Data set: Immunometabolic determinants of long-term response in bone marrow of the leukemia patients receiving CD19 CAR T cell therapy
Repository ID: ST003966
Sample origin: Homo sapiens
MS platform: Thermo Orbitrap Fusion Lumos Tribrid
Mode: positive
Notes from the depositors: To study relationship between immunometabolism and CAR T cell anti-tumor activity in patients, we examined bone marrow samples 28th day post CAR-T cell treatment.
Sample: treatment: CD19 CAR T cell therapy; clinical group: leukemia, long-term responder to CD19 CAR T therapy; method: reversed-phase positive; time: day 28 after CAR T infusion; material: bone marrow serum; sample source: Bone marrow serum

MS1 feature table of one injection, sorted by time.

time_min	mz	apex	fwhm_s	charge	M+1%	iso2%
7.55	1336.6389	5.6e6	2	-	-	-
7.55	1336.7835	5.5e6	3	-	-	-
7.55	974.8113	5.2e6	3	-	-	-
7.55	1253.1845	4.8e6	3	-	-	-
7.55	1336.3542	4.8e6	3	-	-	-
7.55	1183.6892	4.4e6	2	-	-	-
7.55	1183.5643	4.2e6	4	-	-	-
7.55	1040.1673	4.1e6	3	-	-	-
7.55	975.0335	4.0e6	3	-	-	-
7.55	1252.8989	3.7e6	3	-	-	-
7.55	603.8735	3.6e6	4	-	-	-
7.55	1183.9330	3.6e6	3	-	-	-
7.55	1253.3277	3.2e6	3	-	-	-
7.55	664.4605	3.0e6	5	-	-	-
7.55	130.9655	2.6e6	2	-	-	-
7.55	1183.8124	2.6e6	3	-	-	-
7.55	1065.9533	2.3e6	3	-	-	-
7.55	1176.6861	2.2e6	3	-	-	-
7.55	1235.0849	1.8e6	5	-	-	-
7.55	1253.4676	1.7e6	3	-	-	-
7.55	1039.7219	6.3e6	3	3	114	-
7.55	971.8627	4.8e6	3	2	121	-
7.55	1336.4976	3.7e6	3	-	-	-
7.55	1197.0727	2.9e6	3	-	-	-
7.55	1072.5127	2.5e6	2	-	-	-
7.55	857.3224	2.2e6	3	-	-	-
7.55	1234.9592	2.1e6	3	2	107	-
7.55	1220.0781	2.0e6	3	-	-	-
7.55	1199.0713	1.8e6	3	-	-	-
7.55	1176.8162	1.4e6	4	-	-	-
7.56	1072.1780	6.1e6	3	-	-	-
7.56	972.0639	6.0e6	2	-	-	-
7.56	971.9626	5.5e6	2	2	76	-
7.56	1387.9421	5.4e6	2	1	117	-
7.56	1072.0645	4.6e6	2	-	-	-
7.56	1378.2233	4.4e6	2	-	-	-
7.56	1072.4013	4.3e6	3	-	-	-
7.56	1378.5117	4.1e6	2	-	-	-
7.56	1206.6990	3.3e6	3	-	-	-
7.56	1220.2024	3.0e6	2	-	-	-
